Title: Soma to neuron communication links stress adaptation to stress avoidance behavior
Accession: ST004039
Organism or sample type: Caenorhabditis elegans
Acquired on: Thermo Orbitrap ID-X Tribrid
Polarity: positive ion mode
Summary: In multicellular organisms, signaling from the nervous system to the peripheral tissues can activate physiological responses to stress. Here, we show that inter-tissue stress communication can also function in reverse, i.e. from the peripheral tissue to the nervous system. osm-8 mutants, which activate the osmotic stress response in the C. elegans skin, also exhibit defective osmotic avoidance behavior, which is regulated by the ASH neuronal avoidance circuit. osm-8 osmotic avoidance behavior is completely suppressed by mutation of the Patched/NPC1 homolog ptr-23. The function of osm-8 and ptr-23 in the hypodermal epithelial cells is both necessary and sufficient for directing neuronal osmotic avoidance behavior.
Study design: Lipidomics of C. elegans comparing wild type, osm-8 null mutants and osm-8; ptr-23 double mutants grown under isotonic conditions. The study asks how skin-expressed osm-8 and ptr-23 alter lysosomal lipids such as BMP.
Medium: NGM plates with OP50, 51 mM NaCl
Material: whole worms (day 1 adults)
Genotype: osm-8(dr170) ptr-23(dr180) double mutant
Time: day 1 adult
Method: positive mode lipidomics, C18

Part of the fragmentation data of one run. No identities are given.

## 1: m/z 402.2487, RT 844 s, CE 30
m/z (Th), RA
83.1900, 78
102.1275, 100
142.4919, 84
181.2518, 74
226.8711, 81
237.9231, 92
274.4300, 94
387.4992, 83

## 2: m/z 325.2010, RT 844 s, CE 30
m/z (Th), RA
75.6021, 100
108.1961, 96
123.0813, 98
123.3740, 91
196.2659, 97
204.0779, 94

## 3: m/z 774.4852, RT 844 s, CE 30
m/z (Th), RA
86.0962, 3
184.0734, 100

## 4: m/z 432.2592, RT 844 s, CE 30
m/z (Th), RA
52.3611, 33
52.8387, 32
88.1118, 100

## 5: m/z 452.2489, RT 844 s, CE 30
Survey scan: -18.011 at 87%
m/z (Th), RA
89.0599, 100
90.0731, 57
100.9427, 48
133.0861, 85
239.1465, 77

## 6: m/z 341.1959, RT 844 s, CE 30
m/z (Th), RA
56.0647, 90
63.0092, 88
69.1029, 93
236.9107, 100

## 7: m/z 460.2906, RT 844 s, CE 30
m/z (Th), RA
65.7538, 52
106.2844, 49
109.2942, 59
114.1262, 54
159.0650, 100
174.5692, 57
388.6658, 53

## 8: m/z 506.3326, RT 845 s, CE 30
m/z (Th), RA
88.1120, 100
90.9888, 58
267.3023, 60
337.9749, 53

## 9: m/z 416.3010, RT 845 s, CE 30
m/z (Th), RA
88.1120, 100
98.2019, 83
112.3632, 90
141.1608, 93
350.4595, 96

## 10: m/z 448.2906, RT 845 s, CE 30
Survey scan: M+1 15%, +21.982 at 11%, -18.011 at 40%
m/z (Th), RA
88.1121, 100
143.9974, 35
165.9590, 44
318.0814, 40
427.4579, 42

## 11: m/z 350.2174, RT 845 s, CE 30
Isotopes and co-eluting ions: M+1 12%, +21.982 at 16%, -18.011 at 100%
m/z (Th), RA
78.6097, 94
99.4154, 92
104.0205, 100
201.4643, 90
328.1981, 72

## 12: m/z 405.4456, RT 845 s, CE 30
m/z (Th), RA
69.0697, 69
85.1009, 77
111.1165, 100
325.3383, 61

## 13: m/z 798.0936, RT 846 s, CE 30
m/z (Th), RA
86.0963, 11
146.9817, 41
184.0732, 100
185.0756, 3
490.3318, 3
518.3607, 3
592.5400, 7
603.5360, 2
604.5339, 2
614.5212, 14
615.5239, 3
625.5189, 7
626.5266, 2
629.5560, 7
738.5079, 8
739.5123, 4
749.5076, 5

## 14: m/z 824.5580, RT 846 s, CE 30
m/z (Th), RA
162.9555, 3
184.0732, 100
765.4834, 2

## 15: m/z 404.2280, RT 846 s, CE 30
m/z (Th), RA
88.1121, 100
233.9080, 91
335.2202, 96
350.8795, 70

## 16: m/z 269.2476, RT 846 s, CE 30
m/z (Th), RA
66.3205, 100
70.6473, 86
176.1370, 97

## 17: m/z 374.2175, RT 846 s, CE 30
m/z (Th), RA
86.0113, 63
88.1120, 100
164.1500, 56
270.8524, 58
307.7236, 57

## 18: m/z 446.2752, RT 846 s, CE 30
m/z (Th), RA
88.1122, 100
97.1121, 50
102.1277, 50
250.9256, 60

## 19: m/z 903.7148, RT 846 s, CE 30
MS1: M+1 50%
m/z (Th), RA
184.0732, 100
300.0162, 6
301.0120, 12
396.3256, 4
490.3326, 7
491.3397, 4
518.3628, 11
551.3916, 4
786.5951, 9

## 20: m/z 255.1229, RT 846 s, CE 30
m/z (Th), RA
68.8409, 100
140.8591, 83
145.3629, 82

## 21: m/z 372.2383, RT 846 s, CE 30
m/z (Th), RA
53.0700, 40
78.0169, 42
87.0464, 43
88.1122, 100
140.1329, 40
145.9411, 39

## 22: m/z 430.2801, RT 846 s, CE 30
m/z (Th), RA
88.1121, 100
93.4226, 39
103.4231, 41
109.1615, 38
161.7726, 38
198.4674, 45
252.6655, 38

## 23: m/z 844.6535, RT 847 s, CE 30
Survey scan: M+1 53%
m/z (Th), RA
184.0732, 100
786.5986, 9

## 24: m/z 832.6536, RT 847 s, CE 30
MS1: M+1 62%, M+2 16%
m/z (Th), RA
94.3456, 4
107.3087, 3
146.2751, 4
184.0732, 100
289.7182, 4
774.5969, 7

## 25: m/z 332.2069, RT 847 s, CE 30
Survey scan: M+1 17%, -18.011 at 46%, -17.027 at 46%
m/z (Th), RA
75.7797, 83
85.1816, 89
202.0835, 88
219.0772, 100

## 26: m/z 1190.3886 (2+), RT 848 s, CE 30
m/z (Th), RA
184.0732, 100
239.8522, 11
253.2362, 10
264.0000, 10
490.3275, 13
518.3569, 11
570.5595, 11
625.5117, 23
749.5105, 22
786.5990, 17
808.5817, 42
809.5805, 15
1901.7854, 13

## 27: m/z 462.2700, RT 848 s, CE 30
m/z (Th), RA
64.5262, 57
79.7939, 61
88.1121, 100
89.5864, 79
102.1276, 53
112.7442, 49
126.6230, 50

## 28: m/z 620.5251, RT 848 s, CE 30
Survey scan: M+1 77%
m/z (Th), RA
133.1148, 36
184.0739, 100
325.2730, 62
514.8577, 35

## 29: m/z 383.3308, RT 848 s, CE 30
m/z (Th), RA
52.0446, 36
69.0696, 38
199.8584, 36
383.3307, 100

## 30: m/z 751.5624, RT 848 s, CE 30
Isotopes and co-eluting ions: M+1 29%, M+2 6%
m/z (Th), RA
88.1120, 100
89.1152, 10

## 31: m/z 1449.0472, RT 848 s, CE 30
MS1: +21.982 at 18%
m/z (Th), RA
184.0733, 100
786.6028, 7

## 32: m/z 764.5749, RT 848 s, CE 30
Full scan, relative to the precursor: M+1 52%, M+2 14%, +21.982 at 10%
m/z (Th), RA
102.1276, 100

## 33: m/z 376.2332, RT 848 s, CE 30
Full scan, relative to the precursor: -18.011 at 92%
m/z (Th), RA
66.6779, 95
70.3708, 100
114.0103, 99
150.2766, 91
163.8626, 91

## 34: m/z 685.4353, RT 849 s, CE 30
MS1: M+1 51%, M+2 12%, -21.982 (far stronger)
m/z (Th), RA
76.1598, 6
685.4351, 100

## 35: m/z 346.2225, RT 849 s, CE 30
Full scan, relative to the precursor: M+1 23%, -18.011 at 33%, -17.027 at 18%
m/z (Th), RA
61.5225, 88
88.2087, 96
113.0596, 96
173.2683, 96
332.2476, 100

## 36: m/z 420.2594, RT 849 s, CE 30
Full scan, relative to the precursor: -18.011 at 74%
m/z (Th), RA
67.7886, 100
97.0645, 100
124.3939, 81

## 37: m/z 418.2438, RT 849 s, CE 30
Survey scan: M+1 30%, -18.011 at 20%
m/z (Th), RA
57.9438, 100
72.9002, 84
81.0693, 90
99.0442, 91
253.9328, 91
322.1030, 84

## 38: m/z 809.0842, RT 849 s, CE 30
m/z (Th), RA
86.0964, 22
95.0853, 3
146.1539, 4
146.9817, 100
184.0738, 9
481.2675, 3
603.5350, 26
604.5379, 11
625.5165, 45
626.5202, 19
749.5090, 27
750.5136, 11

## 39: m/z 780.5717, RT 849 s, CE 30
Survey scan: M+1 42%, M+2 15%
m/z (Th), RA
86.0963, 3
118.1224, 100
184.0734, 4

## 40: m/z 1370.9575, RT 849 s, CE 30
m/z (Th), RA
439.2047, 11
440.2082, 3
495.2657, 65
495.3592, 2
496.2694, 33
551.3287, 96
552.3316, 58
553.3344, 3
607.3915, 100
608.3945, 72
609.3969, 5
663.4537, 88
664.4571, 82
665.4636, 3
708.5101, 2
709.5139, 3

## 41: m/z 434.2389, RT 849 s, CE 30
m/z (Th), RA
50.0491, 84
89.0524, 100
198.9438, 88
321.7362, 94

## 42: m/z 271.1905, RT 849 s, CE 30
m/z (Th), RA
50.5253, 98
93.6103, 97
97.5277, 100

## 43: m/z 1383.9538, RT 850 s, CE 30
m/z (Th), RA
301.9388, 93
876.7696, 100

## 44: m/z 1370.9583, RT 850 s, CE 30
m/z (Th), RA
439.2033, 8
440.2082, 7
495.2662, 61
495.3593, 2
496.2695, 54
497.2719, 13
551.3286, 76
552.3318, 87
553.3348, 26
607.3907, 81
608.3945, 100
609.3980, 37
663.4529, 63
664.4571, 96
665.4604, 40
709.5143, 3

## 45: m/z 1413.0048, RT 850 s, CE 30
m/z (Th), RA
245.8961, 94
384.9218, 83
386.9016, 84
397.0045, 100

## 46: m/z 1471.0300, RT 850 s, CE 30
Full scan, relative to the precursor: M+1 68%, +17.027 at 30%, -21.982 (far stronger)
m/z (Th), RA
184.0733, 52
511.2601, 33
603.5336, 66
604.5352, 41
625.5194, 100
749.5084, 46
808.5854, 97
1104.1915, 37
1212.2223, 30

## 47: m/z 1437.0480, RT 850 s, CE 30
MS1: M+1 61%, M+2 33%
m/z (Th), RA
184.0734, 100
377.1514, 9
403.3733, 9
419.0192, 10
523.4978, 10
561.7563, 12

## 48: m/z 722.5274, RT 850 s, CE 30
m/z (Th), RA
150.1441, 4
375.2348, 4
439.2053, 12
495.2660, 97
496.2713, 8
551.3289, 100
552.3367, 9
607.3901, 89
607.5120, 6
608.3901, 7
663.4521, 35

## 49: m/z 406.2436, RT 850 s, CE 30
m/z (Th), RA
56.7375, 96
58.9757, 88
71.3021, 93
174.0149, 94
307.6290, 100

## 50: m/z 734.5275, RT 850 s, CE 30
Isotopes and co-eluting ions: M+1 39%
m/z (Th), RA
87.9350, 18
103.9534, 17
131.8532, 19
165.1920, 18
184.0735, 100
276.0825, 19
421.1551, 23
605.5499, 59

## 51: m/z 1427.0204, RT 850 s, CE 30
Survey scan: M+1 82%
m/z (Th), RA
189.7532, 79
315.9894, 77
857.3719, 100

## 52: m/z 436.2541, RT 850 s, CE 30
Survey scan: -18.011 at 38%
m/z (Th), RA
115.0528, 66
124.0135, 63
149.0228, 100
163.8969, 58

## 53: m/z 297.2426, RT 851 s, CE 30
m/z (Th), RA
60.8259, 93
74.9191, 87
83.1127, 76
86.7615, 84
89.5141, 82
118.4265, 87
129.8838, 100
166.3400, 90
174.6826, 98

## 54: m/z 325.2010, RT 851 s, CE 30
m/z (Th), RA
58.8962, 100
60.0375, 87
61.7818, 90
70.6463, 91
107.4686, 92
227.9008, 85

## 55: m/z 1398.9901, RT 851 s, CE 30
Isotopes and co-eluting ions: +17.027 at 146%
m/z (Th), RA
184.0734, 100
296.9359, 93
371.2777, 90
418.2472, 94
551.6193, 94

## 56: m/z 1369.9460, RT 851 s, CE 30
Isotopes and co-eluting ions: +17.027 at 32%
m/z (Th), RA
439.2018, 5
495.2662, 57
496.2716, 3
551.3288, 89
552.3317, 7
607.3915, 100
608.3912, 9
663.4541, 84
664.4567, 9
708.5087, 3

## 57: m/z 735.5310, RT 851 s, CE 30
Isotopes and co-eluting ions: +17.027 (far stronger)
m/z (Th), RA
184.0737, 68
306.3577, 52
399.4123, 48
495.2706, 100
568.4165, 46
606.5500, 65
678.6134, 49
706.9807, 49

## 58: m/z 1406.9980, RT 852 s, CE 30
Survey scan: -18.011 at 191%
m/z (Th), RA
186.1111, 8
265.2542, 9
327.6768, 6
437.4049, 6
603.5354, 100
604.5413, 11
706.3287, 7
948.5330, 6

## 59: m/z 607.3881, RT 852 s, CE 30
m/z (Th), RA
383.1406, 10
439.2029, 39
495.2654, 100
496.2690, 4
551.3282, 27
607.3909, 4

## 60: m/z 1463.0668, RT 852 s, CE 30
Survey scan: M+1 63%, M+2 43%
m/z (Th), RA
162.4590, 5
184.0733, 100
302.9404, 6
540.4463, 7

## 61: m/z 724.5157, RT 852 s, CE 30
m/z (Th), RA
104.9930, 23
116.8864, 26
334.2859, 25
338.9022, 25
495.2675, 44
496.2699, 100
551.3323, 45
552.3323, 82
553.3356, 61
608.3877, 49
609.3991, 74
665.4686, 36

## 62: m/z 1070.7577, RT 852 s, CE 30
m/z (Th), RA
238.0438, 95
266.8234, 86
412.0555, 96
478.8234, 100

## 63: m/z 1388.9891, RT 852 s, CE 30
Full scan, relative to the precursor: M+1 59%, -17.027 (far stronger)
m/z (Th), RA
155.8496, 10
178.1227, 10
178.1423, 10
184.0726, 13
218.8031, 10
236.9591, 10
276.0054, 11
335.2580, 100
392.2918, 25
550.1467, 11
955.7372, 11

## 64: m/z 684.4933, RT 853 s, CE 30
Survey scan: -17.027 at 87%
m/z (Th), RA
109.1005, 39
121.1003, 30
159.0072, 25
266.3069, 21
361.2722, 70
363.2852, 61
415.9579, 24
488.3170, 26
497.2725, 36
498.2749, 100
499.2754, 72
554.3347, 70
555.3370, 72
572.6457, 25
610.4012, 48
611.4019, 91
667.4711, 35

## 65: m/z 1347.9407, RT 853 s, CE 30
m/z (Th), RA
553.3348, 2
609.3975, 2
685.4354, 100
686.4391, 11

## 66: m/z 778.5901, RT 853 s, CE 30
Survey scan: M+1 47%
m/z (Th), RA
86.0965, 5
97.1011, 2
116.1070, 4
116.1432, 71
125.0007, 2
184.0732, 100
185.0765, 19
186.0777, 10
719.3832, 2

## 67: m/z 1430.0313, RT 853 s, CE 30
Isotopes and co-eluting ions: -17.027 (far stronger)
m/z (Th), RA
203.1801, 4
267.2677, 3
330.2795, 3
341.3051, 39
395.3174, 3
400.7442, 2
456.8374, 2
621.8414, 2
627.5344, 100
628.5346, 10
671.6404, 2

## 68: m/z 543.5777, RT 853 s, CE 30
m/z (Th), RA
65.5799, 85
85.5822, 100
91.4563, 76
165.5208, 81
171.4157, 80
241.4707, 73
340.7434, 81
518.4725, 82

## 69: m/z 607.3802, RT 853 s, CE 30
m/z (Th), RA
383.1406, 10
439.2030, 40
495.2655, 100
496.2693, 4
551.3282, 28

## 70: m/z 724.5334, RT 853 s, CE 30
m/z (Th), RA
126.0957, 32
241.7419, 28
352.4373, 29
495.2668, 69
496.2679, 76
497.2718, 72
552.3313, 81
553.3358, 65
608.3937, 61
609.3979, 100
665.4590, 36

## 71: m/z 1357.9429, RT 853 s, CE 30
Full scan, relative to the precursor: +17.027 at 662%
m/z (Th), RA
342.9443, 36
408.8147, 30
495.2666, 66
496.2676, 37
551.3291, 87
552.3314, 48
607.3935, 100
608.3990, 54
663.4522, 66
664.4628, 68
701.9061, 29
1199.2598, 31

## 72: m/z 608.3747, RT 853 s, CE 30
m/z (Th), RA
383.1408, 7
384.1442, 7
439.2033, 20
440.2066, 33
495.2658, 38
496.2691, 100
497.2729, 3
551.3283, 6
552.3317, 32

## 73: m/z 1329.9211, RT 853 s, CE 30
m/z (Th), RA
439.2041, 13
440.2085, 24
495.2652, 58
496.2685, 100
497.2729, 85
498.2724, 32
551.3296, 38
552.3309, 78
553.3340, 81
554.3369, 31
607.3928, 18
608.3936, 58
609.3983, 65
610.4043, 38
611.4084, 10
664.4591, 22
665.4652, 20
666.4596, 17

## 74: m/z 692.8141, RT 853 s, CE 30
m/z (Th), RA
105.0458, 71
197.7770, 92
240.9968, 100
